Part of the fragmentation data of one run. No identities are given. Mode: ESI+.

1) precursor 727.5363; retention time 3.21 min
309.2093 | 0.13
323.2259 | 0.10
383.2460 | 0.05
443.2682 | 0.14
607.4978 | 0.11
607.5229 | 0.02
667.5143 | 1.00

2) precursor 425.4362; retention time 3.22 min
84.0822 | 0.02
88.1127 | 0.03
124.1236 | 0.03
238.1549 | 0.06
240.1559 | 0.02
309.3069 | 0.05
323.2290 | 0.09
323.2420 | 0.02
324.2315 | 0.31
338.2118 | 0.03
342.2431 | 0.03
351.3424 | 0.02
352.3479 | 0.05
365.2578 | 0.02
384.2260 | 0.03
384.2545 | 0.02
408.4203 | 0.09
425.4400 | 1.00

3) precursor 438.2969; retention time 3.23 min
113.0001 | 0.13
155.1199 | 0.02
169.0251 | 0.71
253.2572 | 0.04
421.2711 | 1.00
438.2985 | 0.29

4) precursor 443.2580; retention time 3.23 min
123.1162 | 0.01
257.0036 | 0.02
309.2134 | 0.09
322.1910 | 0.01
323.2259 | 0.49
323.2597 | 0.01
341.2327 | 0.02
383.2522 | 0.16
383.2908 | 0.08
425.3718 | 0.09
443.2553 | 1.00

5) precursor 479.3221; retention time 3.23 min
59.0633 | 0.15
88.1131 | 1.00
89.1168 | 0.20
323.2204 | 0.03
383.2550 | 0.03
479.3281 | 0.72

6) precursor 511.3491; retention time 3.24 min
59.0660 | 0.82
88.1176 | 0.33
126.0091 | 0.29
347.2498 | 0.32
370.3350 | 1.00
370.3485 | 0.17
449.2796 | 0.37
451.1918 | 0.18

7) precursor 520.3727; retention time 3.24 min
83.0870 | 0.04
100.1137 | 0.36
309.2875 | 0.03
433.2809 | 0.27
503.2967 | 0.07
520.3724 | 1.00

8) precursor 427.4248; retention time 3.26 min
88.1116 | 0.05
100.1118 | 0.42
328.3201 | 0.37
367.3743 | 0.32
427.4221 | 1.00

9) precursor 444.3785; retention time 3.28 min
59.0630 | 0.25
88.1144 | 0.01
102.1311 | 0.01
133.0806 | 0.01
233.1927 | 0.01
311.2786 | 0.01
315.1819 | 0.03
323.2342 | 0.01
324.2321 | 0.04
383.2324 | 0.01
384.2561 | 0.03
399.2676 | 0.02
427.3042 | 0.05
427.3299 | 0.01
444.3800 | 1.00

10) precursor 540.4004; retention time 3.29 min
88.1136 | 0.27
216.1653 | 0.08
311.2941 | 0.33
327.2180 | 0.15
463.1188 | 0.29
489.0421 | 0.06
523.4212 | 0.25
540.4030 | 1.00

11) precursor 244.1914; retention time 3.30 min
55.0587 | 0.08
82.9994 | 0.20
83.0906 | 0.08
101.0105 | 0.16
101.9488 | 0.08
124.0249 | 0.11
142.9754 | 0.14
143.0583 | 0.17
163.1515 | 0.28
181.1590 | 0.34
184.0808 | 0.08
203.0490 | 0.28
203.1009 | 0.09
226.1907 | 0.07
227.0927 | 0.11
227.1644 | 0.34
227.1889 | 0.14
244.1935 | 1.00

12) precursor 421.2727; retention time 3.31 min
112.9978 | 0.16
154.9324 | 0.06
169.0276 | 0.70
198.9570 | 0.04
256.9561 | 0.08
257.0021 | 0.33
275.0106 | 0.02
283.9506 | 0.02
299.9368 | 0.04
300.9950 | 0.05
314.0091 | 0.04
326.0334 | 0.11
338.9680 | 0.06
421.2742 | 1.00

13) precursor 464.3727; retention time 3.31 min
74.0996 | 0.70
88.1123 | 0.16
147.0686 | 0.03
207.0297 | 0.20
223.0676 | 0.22
280.1261 | 0.08
292.2942 | 0.12
341.0158 | 0.10
423.3068 | 0.19
423.3269 | 1.00
429.0617 | 0.38
429.0992 | 0.07
431.0872 | 0.05
447.1152 | 0.10
464.3712 | 0.91

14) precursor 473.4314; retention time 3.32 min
88.0773 | 0.04
88.1136 | 0.68
222.8429 | 0.01
413.1966 | 0.02
413.2638 | 0.51
415.2671 | 0.03
473.4294 | 1.00

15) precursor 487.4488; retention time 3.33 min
59.0636 | 0.04
88.1093 | 0.09
88.1160 | 0.16
89.1181 | 0.07
97.0751 | 0.05
102.1286 | 0.65
367.2774 | 0.16
367.2966 | 0.09
427.2864 | 0.86
427.3152 | 0.03
487.4424 | 1.00

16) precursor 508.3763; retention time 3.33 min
88.1126 | 0.87
167.9944 | 0.02
191.1124 | 0.03
367.2901 | 0.03
508.3748 | 1.00

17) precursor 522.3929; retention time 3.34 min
100.1152 | 0.04
102.1295 | 0.49
104.1063 | 0.02
132.1121 | 0.03
132.1369 | 0.78
184.0734 | 0.19
258.1135 | 0.05
434.2829 | 0.07
435.2841 | 0.28
522.3915 | 1.00

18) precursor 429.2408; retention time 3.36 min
85.0259 | 0.01
85.0322 | 0.01
88.1130 | 0.06
89.1128 | 0.01
102.1295 | 0.05
103.1366 | 0.01
245.0885 | 0.02
264.9590 | 0.03
272.1603 | 0.02
306.9551 | 0.01
368.9762 | 0.02
369.0290 | 0.02
370.3058 | 0.02
383.3345 | 0.05
429.2409 | 1.00

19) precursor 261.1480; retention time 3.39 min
83.0020 | 0.10
98.9761 | 1.00
99.9816 | 0.36
101.9511 | 0.13
139.9995 | 0.05
140.0072 | 0.13
141.0052 | 0.12
141.0108 | 0.08
141.0359 | 0.05
158.9972 | 0.13
159.0301 | 0.28
160.0048 | 0.30
160.0382 | 0.35
185.0916 | 0.12
200.0627 | 0.06
201.0217 | 0.19
201.0641 | 0.06
226.1899 | 0.07

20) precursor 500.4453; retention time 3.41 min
83.0887 | 0.14
85.0322 | 0.21
85.0415 | 0.14
100.1146 | 1.00
102.1280 | 0.35
374.9703 | 0.10
401.3530 | 0.10
465.3036 | 0.11

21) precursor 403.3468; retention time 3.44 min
59.0679 | 0.01
88.1169 | 0.02
98.9779 | 0.01
112.9216 | 0.01
116.0504 | 0.02
149.0245 | 0.03
164.1156 | 0.01
189.1224 | 0.02
208.2166 | 0.01
277.1023 | 0.01
319.2958 | 0.02
342.9789 | 0.03
343.0429 | 0.07
383.3300 | 0.01
385.2176 | 0.02
385.3346 | 0.34
385.3640 | 0.04
403.3434 | 1.00

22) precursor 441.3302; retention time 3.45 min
88.1116 | 0.10
100.1157 | 0.05
137.0630 | 0.03
172.9456 | 0.10
181.0817 | 0.03
214.9528 | 0.06
307.2355 | 0.08
321.2028 | 0.02
323.2260 | 0.07
380.9531 | 0.07
381.0922 | 0.04
381.1829 | 0.09
381.2724 | 0.15
383.3008 | 0.20
383.3176 | 0.05
400.2548 | 0.03
423.3273 | 0.27
441.3312 | 1.00

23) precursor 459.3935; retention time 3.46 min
59.0636 | 0.57
88.1135 | 0.04
88.1255 | 0.02
132.1490 | 0.04
233.0731 | 0.01
276.9752 | 0.09
279.2173 | 0.03
301.0842 | 0.06
316.1661 | 0.06
339.2954 | 0.01
376.1939 | 0.06
399.0471 | 0.17
399.2685 | 0.05
399.3017 | 0.27
401.3412 | 0.02
442.2979 | 0.10
442.3691 | 0.05
459.3939 | 1.00

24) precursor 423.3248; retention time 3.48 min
58.0634 | 0.01
84.0830 | 0.04
88.1168 | 0.05
95.0860 | 0.01
123.1195 | 0.04
123.1275 | 0.01
212.1066 | 0.02
214.9920 | 0.06
217.9221 | 0.03
257.0351 | 0.01
302.9691 | 0.02
322.1747 | 0.03
350.3347 | 0.06
363.2571 | 0.07
405.2625 | 0.03
406.3970 | 0.02
406.4226 | 0.03
423.3210 | 1.00

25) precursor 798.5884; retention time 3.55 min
149.0235 | 0.21
167.0341 | 0.06
261.1480 | 0.04
279.1584 | 0.08
391.2836 | 1.00
408.3120 | 0.03
798.5843 | 0.15

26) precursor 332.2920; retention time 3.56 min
88.1071 | 0.12
91.0532 | 0.08
98.9881 | 0.13
99.0427 | 0.03
102.1271 | 0.03
135.0677 | 0.04
149.0580 | 0.21
150.0243 | 0.19
195.0977 | 0.02
211.9875 | 0.10
212.0595 | 0.05
271.9499 | 0.08
281.0517 | 0.08
290.1428 | 0.06
315.1255 | 0.06
332.2877 | 1.00

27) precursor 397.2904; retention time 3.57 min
59.0642 | 0.01
88.1145 | 0.04
102.1242 | 0.01
128.9532 | 0.01
142.1257 | 0.01
155.0364 | 0.10
170.0908 | 0.01
173.0417 | 0.12
276.9637 | 0.02
284.2635 | 0.01
285.1566 | 0.02
285.1764 | 0.10
293.1038 | 0.02
310.2339 | 0.01
323.2383 | 0.04
336.9467 | 0.02
338.9748 | 0.03
397.2959 | 1.00

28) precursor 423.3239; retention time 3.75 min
88.1113 | 0.04
127.0885 | 0.02
171.0993 | 0.01
214.9873 | 0.15
215.0245 | 0.01
233.0023 | 0.01
257.0356 | 0.03
258.9501 | 0.01
259.0301 | 0.03
302.9623 | 0.04
324.3272 | 0.06
328.0553 | 0.01
340.1882 | 0.02
362.9995 | 0.02
363.0708 | 0.02
363.2456 | 0.02
405.2661 | 0.02
423.3218 | 1.00

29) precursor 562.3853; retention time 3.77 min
88.1154 | 0.35
413.2609 | 0.24
421.3616 | 1.00
457.2133 | 0.15
465.3723 | 0.10
475.2142 | 0.16
502.2819 | 0.27
544.3771 | 0.70

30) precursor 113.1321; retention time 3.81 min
56.9697 | 0.39
69.0463 | 1.00
71.9404 | 0.22

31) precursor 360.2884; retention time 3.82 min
81.0737 | 0.06
88.1145 | 0.19
105.0345 | 0.25
131.0799 | 0.07
135.1185 | 0.05
145.0551 | 0.08
157.0962 | 0.07
163.0744 | 1.00
173.1325 | 0.04
187.1133 | 0.05
214.9510 | 0.13
240.9846 | 0.05
257.0006 | 0.04
343.0963 | 0.10
343.1141 | 0.05
343.1563 | 0.37
343.1714 | 0.12
343.2611 | 0.12

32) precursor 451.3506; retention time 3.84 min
59.0634 | 1.00
60.0586 | 0.08
60.0674 | 0.21
60.0827 | 0.51
88.1134 | 0.05
149.0188 | 0.07
150.0189 | 0.10
286.9557 | 0.14
330.9210 | 0.10
342.0579 | 0.41
352.3626 | 0.10
368.2190 | 0.11
391.0053 | 0.22
392.2852 | 0.34
410.3682 | 0.11

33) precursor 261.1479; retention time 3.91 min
98.9763 | 1.00
99.9789 | 0.27
140.0022 | 0.40
141.0048 | 0.33
141.0408 | 0.20
158.9946 | 0.21
159.0309 | 0.26
160.0008 | 0.24
160.0383 | 0.32
200.0235 | 0.05
200.0613 | 0.05
201.0257 | 0.06
201.0640 | 0.20
201.0896 | 0.06
219.1243 | 0.05
220.0537 | 0.05
244.1935 | 0.09
261.1515 | 0.07

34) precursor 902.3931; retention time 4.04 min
571.1636 | 0.02
649.2100 | 0.06
689.2404 | 0.07
729.2741 | 0.03
767.2879 | 0.15
807.3196 | 0.13
882.5401 | 0.02
885.3660 | 1.00
886.3667 | 0.05
887.0861 | 0.02
887.3214 | 0.06
887.7648 | 0.03
902.3937 | 0.13

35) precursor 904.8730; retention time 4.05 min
767.2902 | 0.03
768.2958 | 0.03
769.2888 | 0.08
770.2976 | 0.02
809.3263 | 0.06
885.3686 | 0.34
886.3723 | 0.12
887.3740 | 1.00
888.3768 | 0.54
889.3824 | 0.03
904.8658 | 0.08

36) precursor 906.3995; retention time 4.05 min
770.2933 | 0.02
771.3059 | 0.03
810.3375 | 0.02
885.3697 | 0.04
886.3724 | 0.10
887.3762 | 0.10
888.3792 | 0.10
889.3788 | 1.00
906.3921 | 0.16

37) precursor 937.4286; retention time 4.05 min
767.2847 | 0.06
807.3149 | 0.05
885.3652 | 1.00
886.3630 | 0.09
902.3850 | 0.15
937.4404 | 0.04

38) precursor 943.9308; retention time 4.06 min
59.0631 | 0.14
767.3055 | 0.04
807.3171 | 0.04
885.3614 | 1.00
886.3687 | 0.37
887.3834 | 0.07
902.3765 | 0.05
903.3837 | 0.06
904.3566 | 0.05
904.4148 | 0.03
904.8304 | 0.04
905.3477 | 0.38
905.8417 | 0.10
943.9362 | 0.04

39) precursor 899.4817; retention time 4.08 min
890.3804 | 0.03
891.3759 | 1.00
892.3786 | 0.22

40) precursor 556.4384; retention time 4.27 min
89.0578 | 0.03
89.0644 | 0.03
133.0875 | 0.10
177.1129 | 0.08
207.0339 | 0.02
327.2125 | 0.08
371.2307 | 0.28
371.2560 | 0.01
479.3000 | 0.01
539.4030 | 0.03
539.4338 | 0.08
556.4413 | 1.00

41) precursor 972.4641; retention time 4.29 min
88.1128 | 0.06
602.4140 | 0.02
885.3683 | 0.01
912.3117 | 0.01
972.4713 | 1.00

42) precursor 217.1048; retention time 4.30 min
98.9781 | 0.34
111.0468 | 0.02
157.0167 | 0.34
200.1327 | 0.06
217.1075 | 1.00

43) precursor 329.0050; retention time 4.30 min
80.9771 | 0.02
88.1146 | 0.18
98.9865 | 0.91
174.9923 | 0.83
176.9864 | 0.63
242.1456 | 0.04
250.9982 | 0.28
253.0041 | 0.30
329.0034 | 1.00

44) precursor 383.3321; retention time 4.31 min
59.0676 | 0.02
81.0726 | 0.01
88.1146 | 0.02
112.9190 | 0.02
130.9305 | 0.01
149.1361 | 0.02
155.0874 | 0.01
262.9150 | 0.01
278.9644 | 0.01
296.1678 | 0.03
309.2992 | 0.04
322.9911 | 0.03
324.1876 | 0.04
325.1680 | 0.02
383.3314 | 1.00

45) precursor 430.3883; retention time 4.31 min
83.0509 | 0.01
88.1140 | 0.03
100.1133 | 0.03
102.1296 | 0.05
103.1396 | 0.01
111.0475 | 0.01
174.1484 | 0.06
174.1612 | 0.02
297.2784 | 0.12
342.2755 | 0.02
395.3412 | 0.04
412.3680 | 0.04
413.3026 | 0.01
413.3664 | 0.03
430.3826 | 1.00

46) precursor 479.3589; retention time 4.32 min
88.1135 | 1.00
89.1158 | 0.32

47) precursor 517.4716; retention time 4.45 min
123.1155 | 0.03
127.0745 | 0.02
224.1600 | 0.01
323.2274 | 0.02
331.1181 | 0.01
378.3340 | 0.03
413.2700 | 0.01
417.2558 | 0.09
419.2614 | 0.01
430.3547 | 0.01
432.2761 | 0.04
434.2006 | 0.01
444.3826 | 0.11
457.2643 | 0.01
457.2964 | 0.02
481.3755 | 0.01
499.4510 | 0.01
517.4716 | 1.00

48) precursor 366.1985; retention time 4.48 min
88.1125 | 0.40
201.0406 | 0.03
201.0498 | 0.07
201.0565 | 0.03
223.1082 | 0.08
239.1423 | 0.03
278.2148 | 0.06
279.0909 | 1.00
283.1343 | 0.04
296.9050 | 0.06
366.2038 | 0.43

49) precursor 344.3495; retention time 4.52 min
88.1126 | 0.04
98.9851 | 0.10
152.0651 | 0.05
153.0710 | 0.04
174.9921 | 0.12
215.0262 | 0.08
229.1043 | 0.02
233.0335 | 0.04
251.0011 | 0.10
251.0437 | 0.02
326.0372 | 0.03
327.0093 | 0.24
327.0801 | 1.00
327.1987 | 0.09
327.2115 | 0.03
344.3510 | 0.80

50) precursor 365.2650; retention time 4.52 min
84.0817 | 0.05
185.0398 | 0.06
199.0001 | 0.03
240.1290 | 0.10
264.1419 | 0.13
282.1547 | 0.04
321.2401 | 0.12
330.1692 | 0.04
365.2672 | 1.00

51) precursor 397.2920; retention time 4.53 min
59.0653 | 0.13
60.0670 | 0.04
60.0812 | 0.05
88.1152 | 0.02
155.0311 | 0.06
173.0412 | 0.17
285.1660 | 0.18
310.1996 | 0.03
338.3374 | 0.10
397.2918 | 1.00

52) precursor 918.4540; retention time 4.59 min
367.1924 | 0.02
503.1868 | 0.77
590.2079 | 0.03
831.4238 | 0.28
918.4584 | 1.00

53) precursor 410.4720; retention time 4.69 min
88.1143 | 0.02
102.1292 | 0.02
122.0283 | 0.01
135.1134 | 0.02
149.0260 | 0.12
150.0291 | 0.14
151.0307 | 0.10
151.0789 | 0.01
167.0344 | 0.02
168.0383 | 0.04
169.0423 | 0.02
222.1273 | 0.01
228.2692 | 0.02
336.3246 | 0.04
393.2891 | 0.24
393.3684 | 0.03
393.3916 | 0.04
410.4747 | 1.00

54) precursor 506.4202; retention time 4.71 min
88.1134 | 0.93
116.1456 | 0.05
123.1195 | 0.12
124.1194 | 0.08
367.3405 | 0.12
432.3753 | 0.14
433.3855 | 0.76
504.8562 | 0.03
504.8806 | 0.04
506.4250 | 1.00

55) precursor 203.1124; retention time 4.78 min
81.0697 | 0.03
82.9998 | 1.00
91.0573 | 0.03
101.0080 | 0.49
101.0162 | 0.11
101.9573 | 0.23
102.0943 | 0.23
111.0013 | 0.17
143.0182 | 0.25
143.0525 | 0.62
170.1094 | 0.17
186.1121 | 0.17

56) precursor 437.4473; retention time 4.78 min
71.0913 | 0.06
88.1146 | 0.74
149.0241 | 1.00
150.0271 | 0.35
167.0356 | 0.22
168.0424 | 0.09
256.9579 | 0.06
279.1554 | 0.24
280.1673 | 0.13
339.2854 | 0.09
350.3376 | 0.13
350.3509 | 0.07
391.2853 | 0.07
392.2849 | 0.82
392.3120 | 0.07
420.3110 | 0.37
420.3309 | 0.11
437.4444 | 0.83

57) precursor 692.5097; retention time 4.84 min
104.1084 | 0.03
184.0728 | 0.52
185.0777 | 0.08
551.4575 | 0.06
576.3677 | 0.07
577.4829 | 0.02
577.5156 | 1.00
632.3985 | 0.09
674.5300 | 0.06
675.5004 | 0.05
690.2300 | 0.03

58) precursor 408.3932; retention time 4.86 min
71.0872 | 0.03
113.1344 | 0.03
149.0235 | 1.00
167.0341 | 0.15
261.1484 | 0.02
279.1589 | 0.09
391.2849 | 0.50
391.3658 | 0.02
408.3944 | 0.13

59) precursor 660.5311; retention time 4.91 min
86.1000 | 0.01
88.1132 | 0.08
102.1295 | 0.03
149.0670 | 0.01
184.0724 | 0.15
295.2979 | 0.01
366.3297 | 0.07
443.3684 | 0.31
519.4482 | 0.01
545.4487 | 0.03
545.4675 | 0.02
555.4144 | 0.12
573.4290 | 0.11
600.3121 | 0.03
660.5328 | 1.00

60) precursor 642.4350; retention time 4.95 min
105.0712 | 0.12
385.2953 | 0.08
505.3503 | 0.03
505.3755 | 0.02
519.3331 | 0.05
625.4111 | 1.00
642.4310 | 0.66

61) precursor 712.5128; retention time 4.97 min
88.1144 | 0.09
184.0727 | 0.01
185.0743 | 0.01
378.7763 | 0.01
523.4666 | 0.07
523.4886 | 0.11
549.3362 | 0.02
571.4927 | 0.02
597.4891 | 0.07
597.5099 | 0.01
630.4371 | 0.02
695.4474 | 0.02
712.5103 | 1.00

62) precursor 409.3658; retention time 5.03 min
57.0723 | 0.03
71.0863 | 0.03
114.1367 | 0.03
149.0238 | 1.00
150.0276 | 0.43
167.0325 | 0.10
168.0377 | 0.10
261.1502 | 0.02
262.1525 | 0.05
280.1626 | 0.09
379.2432 | 0.02
391.3531 | 0.09
392.2895 | 0.72
392.3799 | 0.04
409.3617 | 0.58

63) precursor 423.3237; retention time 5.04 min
59.0708 | 0.25
59.0767 | 0.10
149.0370 | 0.08
154.9372 | 0.08
214.9886 | 0.56
302.9885 | 1.00
324.3238 | 0.34
340.1001 | 0.12
363.0242 | 0.24

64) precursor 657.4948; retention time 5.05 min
469.3761 | 0.20
469.3954 | 0.14
581.4172 | 0.09
581.4510 | 0.09
598.3750 | 0.03
599.4371 | 0.06
639.4053 | 0.10
657.4941 | 1.00

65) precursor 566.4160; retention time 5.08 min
425.3992 | 1.00
548.4516 | 0.03
566.4142 | 0.62

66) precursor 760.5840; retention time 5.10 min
184.0736 | 0.13
575.5030 | 1.00
760.5795 | 0.76

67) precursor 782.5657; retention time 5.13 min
184.0732 | 0.03
207.9969 | 0.09
514.4659 | 0.02
540.5410 | 0.03
575.5038 | 0.04
577.5210 | 0.01
597.4832 | 0.02
599.4966 | 0.09
599.5241 | 0.01
638.4502 | 0.05
695.4344 | 0.01
695.4754 | 0.03
697.5210 | 0.15
723.4594 | 0.01
723.4933 | 0.10
724.5245 | 0.01
764.5205 | 0.01
782.5610 | 1.00

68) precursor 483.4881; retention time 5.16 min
83.0837 | 0.13
100.1139 | 0.47
102.1280 | 0.05
132.1328 | 0.18
384.3723 | 0.12
384.3812 | 0.59
423.3711 | 0.19
425.3351 | 0.51
483.4853 | 1.00

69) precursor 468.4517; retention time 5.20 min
59.0657 | 0.31
88.1152 | 0.07
88.1244 | 0.02
89.0644 | 0.10
102.1286 | 0.02
133.0807 | 0.15
221.1409 | 0.04
283.1765 | 1.00
381.3255 | 0.05
451.2422 | 0.03
451.3808 | 0.10
451.4116 | 0.10

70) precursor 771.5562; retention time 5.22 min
184.0763 | 0.02
254.2442 | 0.02
341.2942 | 0.02
413.2551 | 0.09
492.4805 | 0.08
575.4927 | 0.03
588.4767 | 0.02
588.4986 | 0.18
591.5336 | 0.01
591.5696 | 0.02
599.4976 | 0.09
654.5054 | 0.02
712.4762 | 0.26
753.5745 | 0.09
753.6042 | 0.06
771.5657 | 1.00

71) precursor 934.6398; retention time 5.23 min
415.1754 | 0.03
471.2393 | 0.04
527.2957 | 0.10
563.2318 | 0.03
581.2400 | 0.08
583.3625 | 0.06
619.2944 | 0.02
637.2961 | 0.02
637.3206 | 0.05
639.4087 | 0.02
639.4337 | 0.02
675.3649 | 0.03
693.3644 | 0.08
731.4127 | 0.07
749.3890 | 0.03
749.4329 | 0.16
805.4860 | 0.05
934.6385 | 1.00

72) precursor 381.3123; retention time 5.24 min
88.1157 | 0.05
101.1042 | 0.01
103.1302 | 0.04
195.1227 | 0.05
209.1339 | 0.03
214.9915 | 0.01
226.1560 | 0.04
260.9554 | 0.16
322.2057 | 0.03
364.3271 | 0.04
381.3109 | 1.00

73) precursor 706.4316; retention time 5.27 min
104.1092 | 0.01
125.0050 | 0.01
162.9491 | 0.01
184.0735 | 0.24
185.0760 | 0.05
523.4954 | 0.02
531.3281 | 0.01
543.3302 | 0.01
587.3479 | 0.02
590.3622 | 0.03
590.3813 | 0.03
590.4510 | 0.01
646.4083 | 0.13
704.3208 | 0.02
706.4311 | 1.00

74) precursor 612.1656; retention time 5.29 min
184.0722 | 0.05
186.0727 | 0.07
207.0331 | 0.13
223.0648 | 0.22
267.0003 | 0.10
281.0499 | 1.00
297.0829 | 0.45
299.0605 | 0.05
355.0670 | 0.83
371.0981 | 0.10
372.9758 | 0.04
373.0802 | 0.09
457.0006 | 0.14
487.0497 | 0.08
594.4577 | 0.06
595.1402 | 0.18
595.4697 | 0.03
612.1710 | 0.51

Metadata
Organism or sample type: Mus musculus
Study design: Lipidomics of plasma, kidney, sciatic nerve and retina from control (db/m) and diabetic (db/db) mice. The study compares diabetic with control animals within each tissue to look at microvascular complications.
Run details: genotype: db/m; health: control; enos background: +/+; material: sciatic nerve
Data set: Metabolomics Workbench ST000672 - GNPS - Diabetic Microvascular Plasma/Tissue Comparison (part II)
